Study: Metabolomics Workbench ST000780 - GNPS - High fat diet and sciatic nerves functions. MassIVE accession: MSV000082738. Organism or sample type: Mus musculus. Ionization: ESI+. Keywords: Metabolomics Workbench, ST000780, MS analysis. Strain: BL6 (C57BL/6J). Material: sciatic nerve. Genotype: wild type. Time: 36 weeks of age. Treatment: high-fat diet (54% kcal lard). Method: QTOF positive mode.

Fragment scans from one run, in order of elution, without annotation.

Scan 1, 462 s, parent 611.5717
594.5143|7%
576.5050|100%
575.5007|2%
340.2934|6%
339.2891|5%
338.2776|29%
337.2742|22%
314.2774|28%
313.2743|27%
312.2612|5%
311.2575|4%
264.2397|2%
263.2372|2%

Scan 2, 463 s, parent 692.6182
692.6166|100%
675.5223|1%
675.4936|3%
675.4738|2%
632.4581|1%
577.5154|79%
577.4633|1%
576.4887|1%
419.2520|2%
393.2407|1%
319.1949|3%
239.2426|2%
184.0685|2%
100.1129|32%
83.0867|1%
59.0623|3%
55.0586|2%

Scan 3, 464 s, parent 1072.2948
1072.2966|100%
1037.2817|7%
1021.2454|4%
814.6172|2%
799.1787|2%
593.1575|1%
577.1443|1%
577.1098|1%
519.1311|3%
503.1100|3%
445.1176|10%
429.0867|14%
371.0991|15%
355.0682|21%
341.0125|5%
281.0630|2%
281.0493|5%
267.0070|3%
223.0647|2%
221.0840|2%
185.0738|1%
184.0745|4%

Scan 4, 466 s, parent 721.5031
721.5011|100%
719.2828|1%
606.5508|5%
606.5183|1%
580.5435|12%
185.0802|1%
184.0722|7%
100.1132|1%
59.0632|4%

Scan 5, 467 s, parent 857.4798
857.4785|100%
813.6826|8%
800.6657|4%
799.6846|11%
799.6536|4%
799.6409|14%
799.6264|2%
797.4821|4%
782.6566|11%
782.6276|4%
620.6000|8%
602.5906|5%
420.4110|4%
418.4144|5%
195.0356|65%
184.0741|37%
125.0001|3%
116.9680|11%

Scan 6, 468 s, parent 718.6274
718.6293|100%
658.5023|4%
603.5495|6%
603.5253|2%
603.5092|2%
577.5166|26%
380.2828|1%
359.3177|2%
341.2897|1%
340.2814|4%
339.2916|6%
331.2856|2%
185.0800|6%
184.0724|18%
149.1301|1%
124.9992|1%
109.1057|1%
100.1132|31%
83.0883|2%
59.0663|2%
55.0583|1%

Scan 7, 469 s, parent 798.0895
798.0919|6%
780.6628|9%
779.6580|100%
657.5768|4%
635.6147|7%
618.6008|3%
617.6068|44%
617.5638|2%
616.6213|2%
616.5928|5%
601.6052|3%
600.6021|2%
599.5929|10%
598.5872|4%
281.2601|2%
280.2652|2%
265.2703|3%
264.2698|3%
263.2563|16%
262.2534|22%
250.2525|2%
184.0743|3%

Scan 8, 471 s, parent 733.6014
731.2319|3%
715.5732|9%
592.5668|80%
591.5621|12%
590.5551|13%
465.3036|4%
464.3006|8%
463.3002|5%
395.3007|21%
394.2968|51%
393.2948|49%
392.2916|21%
342.2987|42%
341.2961|95%
340.2928|100%
339.2888|49%
309.3061|5%
308.3038|7%
307.2989|3%
295.3167|4%
266.2553|3%
184.0731|6%

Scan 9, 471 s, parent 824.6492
824.6417|100%
813.6822|2%
806.6759|3%
683.5941|35%
644.6197|1%
184.0732|11%

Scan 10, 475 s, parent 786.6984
768.6557|100%
767.6520|3%
766.6512|3%
624.6162|6%
623.6121|2%
606.6061|41%
605.6036|14%
604.6010|7%
590.6097|2%
588.5964|13%
587.5927|4%
586.5880|2%
576.5960|2%
283.2818|2%
282.2789|2%
266.2756|5%
265.2722|16%
264.2687|16%
253.2722|1%
252.2681|1%
184.0731|2%

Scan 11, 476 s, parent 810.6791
810.6719|20%
808.0760|1%
794.9384|2%
794.7299|1%
794.5101|5%
794.2697|2%
794.1080|1%
793.8505|2%
792.6613|100%
790.1258|3%
648.6240|16%
630.6116|80%
628.5936|2%
614.6193|10%
612.6018|37%
600.6042|9%
444.3306|2%
366.3726|2%
282.2790|8%
266.2846|1%
264.2678|22%
252.2685|6%

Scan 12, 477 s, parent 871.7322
871.7337|55%
836.6799|2%
813.6790|100%
795.6755|5%
794.6772|1%
784.6594|9%
766.6532|15%
686.6135|3%
633.6218|1%
604.5980|6%
586.5908|1%
264.2675|2%
184.0738|18%

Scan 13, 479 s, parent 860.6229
860.6348|34%
802.6252|5%
675.6260|100%
640.6223|4%
622.6113|1%
352.2846|1%
59.0641|2%

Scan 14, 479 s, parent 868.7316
868.7282|100%
865.9411|1%
810.6757|10%
792.6675|33%
648.6288|2%
630.6157|14%
614.6241|1%
612.6058|4%
264.2701|4%
184.0752|1%
59.0643|4%

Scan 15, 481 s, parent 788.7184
786.1320|9%
770.6589|14%
626.6330|1%
608.6208|1%
185.0762|34%
184.0734|100%
166.0626|1%
125.0003|6%
86.0979|2%

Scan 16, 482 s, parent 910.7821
910.7839|54%
852.6492|1%
852.6132|1%
811.6828|43%
810.6926|4%
810.6680|3%
795.7090|2%
793.6712|100%
792.7108|2%
792.6680|12%
649.6366|6%
631.6218|36%
630.6168|8%
615.6270|2%
613.6115|8%
612.6141|2%
601.6126|2%
490.3519|2%
265.2736|3%
264.2708|5%
263.2546|1%
262.2498|2%

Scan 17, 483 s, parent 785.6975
767.6565|100%
766.6549|1%
765.1893|1%
623.6143|5%
605.6047|41%
604.6001|7%
589.6087|2%
587.5927|12%
586.5913|2%
575.5957|2%
283.2826|1%
282.2783|2%
265.2713|13%
264.2683|17%
252.2681|1%
184.0723|2%

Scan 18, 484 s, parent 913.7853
913.7789|73%
855.6678|3%
853.6312|7%
826.5667|10%
814.6808|31%
813.6899|2%
810.6888|2%
796.6627|100%
792.6573|2%
652.6421|7%
651.6522|2%
634.6106|35%
631.3425|2%
618.6055|3%
616.6012|24%
604.6001|3%
554.3279|2%
495.3573|6%
494.3465|4%
435.3326|2%
434.3269|2%
264.2662|7%

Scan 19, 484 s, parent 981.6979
981.6924|26%
787.6655|100%
195.0354|2%
184.0724|16%

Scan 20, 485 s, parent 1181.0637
1181.0565|14%
788.6693|2%
612.5536|100%
595.5273|12%
586.5403|22%
577.5170|79%
569.5081|3%
567.5610|1%
566.5583|2%
551.8870|1%
551.5020|73%
341.3018|1%
339.2877|20%
313.2728|23%

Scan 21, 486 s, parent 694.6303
694.6360|12%
579.5315|100%
577.6831|1%
407.2560|2%
100.1127|6%
59.0631|2%

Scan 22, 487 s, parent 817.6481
817.6556|100%
815.0347|3%
800.6621|1%
799.6736|5%
782.6483|1%
655.6388|1%
637.6238|1%
619.6120|1%
186.0776|3%
185.0762|11%
184.0734|32%
125.0001|1%
86.0976|1%

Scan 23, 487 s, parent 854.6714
837.6985|15%
836.6876|6%
836.6642|2%
819.6848|25%
796.6203|3%
796.5925|2%
795.5391|11%
692.6512|100%
675.6378|3%
674.6880|2%
674.6418|73%
657.6339|11%
656.6417|7%
656.6194|3%
184.0733|25%

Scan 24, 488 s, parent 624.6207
624.6261|100%
606.6167|85%
589.5117|1%
588.6036|5%
340.3583|7%
302.3028|3%
284.2954|11%
266.2838|6%
59.0629|1%

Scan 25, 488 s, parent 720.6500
720.6495|100%
703.5184|2%
660.4968|6%
660.4667|2%
605.5463|60%
603.5790|3%
579.5840|1%
579.5306|41%
578.5176|1%
450.2982|1%
421.2623|2%
340.2224|1%
322.2198|3%
321.2140|3%
184.0741|14%
100.1132|35%
83.0881|2%
59.0630|2%

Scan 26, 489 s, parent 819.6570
819.6555|100%
802.6724|10%
784.6593|1%
761.5828|4%
690.6538|1%
657.6439|2%
656.6411|1%
655.6462|1%
640.6199|12%
639.6312|1%
638.6252|1%
637.6321|1%
634.5830|4%
633.5875|1%
622.6109|6%
604.6025|1%
522.3856|1%
521.3821|1%
187.0819|1%
186.0780|3%
185.0767|5%
184.0739|13%

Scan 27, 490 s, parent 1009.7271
1009.7212|21%
815.6948|100%
814.6824|3%
184.0734|12%

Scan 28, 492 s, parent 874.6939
816.6445|46%
689.6392|100%
687.4323|1%
425.3990|1%
352.2848|2%
184.0735|5%

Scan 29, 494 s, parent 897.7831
839.7017|4%
839.6392|2%
837.6693|2%
811.6708|2%
810.6879|6%
810.6470|3%
798.6765|46%
792.6680|3%
780.6675|100%
712.6471|2%
712.6304|2%
690.6453|2%
677.6505|2%
648.6353|2%
636.6229|7%
630.6168|2%
618.6140|35%
600.6037|8%
282.2749|2%
264.2667|15%
207.9975|2%
184.0703|1%

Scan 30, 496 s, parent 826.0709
808.6852|9%
807.6844|100%
766.5986|2%
685.6432|2%
685.6118|6%
663.6442|4%
646.6406|3%
645.6347|37%
644.6583|2%
644.6271|5%
629.6393|3%
628.6035|3%
627.6270|11%
615.6297|4%
278.2850|3%
276.2623|3%
265.2711|7%
264.2704|10%
263.2557|4%
262.2523|7%
252.2685|2%
184.0730|7%

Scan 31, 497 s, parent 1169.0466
1169.0331|5%
1151.8113|3%
1151.7653|1%
828.6982|1%
810.6740|4%
790.6838|1%
648.6416|1%
638.5693|100%
627.5356|23%
621.5425|8%
621.3120|2%
605.5648|2%
603.5340|74%
548.5031|33%
531.4895|3%
531.4678|3%
475.4144|19%
419.3521|9%
341.3036|10%
339.2884|12%
337.2730|9%
263.2345|1%

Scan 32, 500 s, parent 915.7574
915.7533|61%
828.6899|30%
816.7057|1%
816.6481|7%
810.6796|100%
666.6346|4%
648.6263|36%
632.6345|2%
630.6151|27%
618.6195|5%
384.3826|2%
264.2672|6%

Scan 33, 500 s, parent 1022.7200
1022.7186|100%
1019.4379|1%
828.6983|9%
827.6885|1%
810.6797|25%
666.6483|1%
648.6286|8%
630.6174|4%
618.6212|1%
264.2705|1%
195.0363|42%
184.0746|1%
152.9883|1%
116.9688|2%

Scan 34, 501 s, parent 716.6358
716.6342|28%
699.6075|7%
681.5992|100%
607.5616|6%
415.3395|8%
397.3287|2%
341.3040|28%
339.2879|2%
267.2676|3%

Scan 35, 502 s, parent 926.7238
868.6725|100%
866.6309|15%
821.7016|2%
813.6961|1%
795.6896|2%
794.6805|2%
741.6724|1%
732.5494|2%
628.4045|1%
568.3852|1%
508.3642|17%
448.3438|8%
184.0730|8%

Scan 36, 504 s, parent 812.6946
812.6892|17%
810.0892|2%
796.9594|6%
796.7476|7%
796.5291|9%
796.2876|5%
795.9000|2%
795.8691|6%
794.6783|100%
792.1399|4%
650.6397|16%
634.2786|3%
632.6277|71%
630.6073|2%
616.6350|13%
614.6180|40%
602.6208|12%
444.3312|3%
368.3886|6%
282.2788|8%
264.2681|22%
252.2685|7%

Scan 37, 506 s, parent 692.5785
692.5778|100%
675.5740|8%
675.5492|2%
675.5154|1%
674.6528|1%
657.5516|1%
601.5159|15%
587.4922|2%
577.5151|8%
573.4891|28%
423.3432|2%
421.3311|22%
407.3196|4%
395.3128|33%
393.2996|18%
390.3080|2%
343.3084|1%
342.3081|3%
341.3058|2%
282.2797|1%
264.2705|2%
263.2373|2%

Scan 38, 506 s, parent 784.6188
784.6164|100%
766.6512|13%
643.6006|14%
625.5980|1%
622.6080|1%
604.6041|4%
586.5927|1%
518.3557|2%
516.3420|1%
395.3515|32%
393.3338|9%
392.2886|3%
390.2752|15%
364.3606|1%
339.2877|2%
321.3126|1%
307.3009|1%
305.2852|1%
292.3010|1%
282.2788|1%
264.2693|4%
184.0746|2%

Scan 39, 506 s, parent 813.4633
797.5356|3%
795.6826|100%
794.6836|16%
793.1341|3%
651.6451|12%
650.6417|3%
633.6325|63%
632.6307|28%
617.6390|7%
616.6365|2%
615.6233|27%
614.6212|9%
603.6239|6%
369.3907|2%
368.3882|2%
283.2828|3%
282.2793|5%
265.2717|13%
264.2684|20%
253.2721|2%
252.2689|4%
184.0738|4%

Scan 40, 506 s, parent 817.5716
815.0711|7%
799.6937|14%
795.6860|1%
633.6326|1%
615.6236|1%
265.2718|1%
264.2678|1%
186.0781|16%
185.0768|41%
184.0739|100%
125.0006|4%
86.0984|1%

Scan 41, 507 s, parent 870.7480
870.7416|100%
867.9472|1%
812.6931|11%
794.6841|37%
650.6456|2%
632.6318|16%
614.6210|4%
264.2695|4%
185.0765|1%
184.0733|3%
59.0639|4%

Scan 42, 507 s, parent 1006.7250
1006.7213|100%
812.6938|19%
794.6823|47%
650.6409|2%
632.6319|15%
614.6217|4%
393.2246|1%
264.2686|3%
195.0364|29%
116.9694|2%

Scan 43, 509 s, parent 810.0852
792.6681|77%
791.6700|14%
791.6492|11%
750.5950|25%
669.6180|35%
669.5947|12%
668.5940|15%
648.6191|46%
632.6341|19%
630.6212|100%
618.6420|11%
612.5986|11%
493.3857|27%
421.3694|14%
419.3533|89%
418.3466|15%
392.2891|37%
390.2743|19%
282.2804|20%
264.2687|61%
252.2643|9%
184.0729|21%

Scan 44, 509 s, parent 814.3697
796.6888|100%
795.6871|32%
794.6843|2%
652.6564|29%
651.6454|3%
634.6418|52%
633.6358|24%
632.6322|8%
618.6432|2%
617.6408|1%
616.6291|13%
615.6242|8%
614.6199|3%
604.6281|2%
284.2949|2%
283.2831|2%
282.2797|2%
266.2765|4%
265.2732|16%
264.2696|19%
252.2686|2%
184.0741|8%

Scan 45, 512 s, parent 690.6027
690.5972|100%
688.3861|1%
673.5733|62%
655.5603|32%
575.4995|4%
519.4541|1%
389.3031|41%
371.2864|2%
359.3140|1%
341.3033|55%
333.2825|1%
315.2675|17%
297.2557|7%
287.2700|1%
267.2727|1%
231.2102|2%
217.1972|2%
203.1790|2%
185.1320|1%
175.1477|1%
145.1015|1%
119.0832|1%

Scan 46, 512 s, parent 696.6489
696.6426|100%
694.4165|1%
678.6604|6%
678.6139|1%
636.4908|5%
632.6594|1%
632.6318|2%
581.5440|8%
323.2305|1%
323.2133|1%
311.2934|1%
296.2029|1%
100.1134|32%
83.0873|3%
59.0627|2%
55.0574|1%

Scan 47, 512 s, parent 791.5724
791.5729|46%
612.5936|2%
606.5494|57%
605.5502|5%
594.6011|1%
594.5802|2%
369.3382|1%
195.0359|100%
186.0756|2%
185.0762|4%
184.0735|19%
116.9678|5%

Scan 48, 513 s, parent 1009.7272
1009.7266|20%
815.6951|100%
195.0357|1%
184.0733|13%

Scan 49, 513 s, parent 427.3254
427.3301|100%
418.3245|33%
410.4107|3%
381.3271|1%
324.3268|5%
308.2098|1%
295.2032|5%
264.2676|12%
243.1877|3%
233.1313|2%
222.0190|7%
184.0809|2%
184.0706|2%
180.9595|1%
162.9471|25%
136.9338|3%
118.9195|3%
104.1087|1%
93.0790|1%
86.0984|2%
79.0576|1%

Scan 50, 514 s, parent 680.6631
678.4006|1%
663.5529|3%
663.4505|1%
662.6393|4%
644.6301|1%
603.5319|8%
575.5010|100%
547.4698|1%
435.3403|1%
409.3300|36%
407.3144|75%
383.3151|53%
381.2997|46%
379.2859|2%
265.2516|2%
263.2368|5%
245.2267|2%
239.2372|2%
135.1162|1%
71.0510|1%

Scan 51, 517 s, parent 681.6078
679.4033|2%
664.5560|3%
664.4529|1%
663.6519|2%
604.5345|3%
576.5043|100%
575.5013|13%
410.3346|8%
409.3312|6%
408.3188|65%
407.3147|43%
384.3181|43%
383.3149|34%
382.3036|10%
381.3000|8%
380.2897|1%
379.2811|1%
264.2397|3%
263.2366|4%
239.2384|1%
71.0514|1%
59.0629|7%

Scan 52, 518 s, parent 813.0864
795.6891|13%
794.6835|100%
650.6417|6%
633.6318|5%
632.6304|48%
616.6378|3%
615.6255|2%
614.6203|14%
602.6219|2%
368.3874|1%
282.2800|3%
265.2705|1%
264.2687|33%
252.2687|2%
184.0733|11%

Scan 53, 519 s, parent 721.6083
721.6053|100%
703.6848|1%
661.5015|2%
606.5533|29%
580.5395|14%
579.5371|1%
327.2813|1%
321.2137|2%
184.0720|2%
59.0625|16%

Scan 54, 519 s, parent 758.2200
758.2192|100%
617.5901|1%
578.5607|1%
503.1082|13%
429.0905|8%
420.3275|1%
415.0361|5%
369.1212|1%
367.3233|1%
355.0712|6%
341.0182|8%
339.2904|1%
326.9629|2%
299.0632|1%
295.1046|1%
281.0508|16%
266.9993|1%
225.0398|1%
221.0837|4%
207.0326|1%
184.0743|4%
147.0660|1%

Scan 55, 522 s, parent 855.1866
855.1783|100%
847.6852|4%
846.6797|8%
845.6900|3%
844.6807|10%
842.7346|1%
839.6919|21%
838.7177|2%
838.6856|7%
837.6709|5%
817.7125|9%
815.7058|3%
806.6210|2%
796.5986|2%
780.6263|2%
714.6407|8%
713.6396|17%
687.6227|2%
661.6033|3%
539.3666|2%
185.0770|2%
184.0737|13%

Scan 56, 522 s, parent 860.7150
860.7029|66%
843.7018|5%
842.7183|52%
840.7128|3%
825.6880|16%
802.6633|10%
717.6708|9%
680.6710|8%
679.6690|5%
678.6629|6%
675.6229|100%
663.6149|8%
662.6585|8%
661.6421|7%
660.6562|4%
659.6483|3%
601.5204|4%
573.4820|3%
571.4775|3%
563.4243|3%
561.4164|4%
184.0734|2%

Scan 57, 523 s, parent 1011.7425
1011.7354|27%
994.8107|3%
870.6921|2%
817.7094|100%
816.6982|4%
816.6547|1%
308.2956|1%
184.0732|12%

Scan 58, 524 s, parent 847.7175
844.9626|7%
830.7046|25%
812.6850|10%
789.6167|22%
668.6544|20%
662.6131|91%
661.6127|9%
650.6423|11%
186.0785|25%
185.0767|39%
184.0739|100%

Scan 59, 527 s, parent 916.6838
916.6735|100%
858.6911|3%
857.6005|10%
856.5969|1%
845.6762|1%
844.6768|1%
829.7211|1%
821.4730|1%
817.7083|2%
817.6550|1%
811.6730|1%
733.6086|8%
731.6957|1%
676.6279|1%
184.0739|1%

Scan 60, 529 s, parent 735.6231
733.2465|6%
718.5682|5%
718.5335|31%
718.4745|4%
620.6051|5%
618.6191|9%
610.2562|5%
339.2904|55%
282.2792|52%
185.0772|17%
184.0748|100%
59.0637|89%
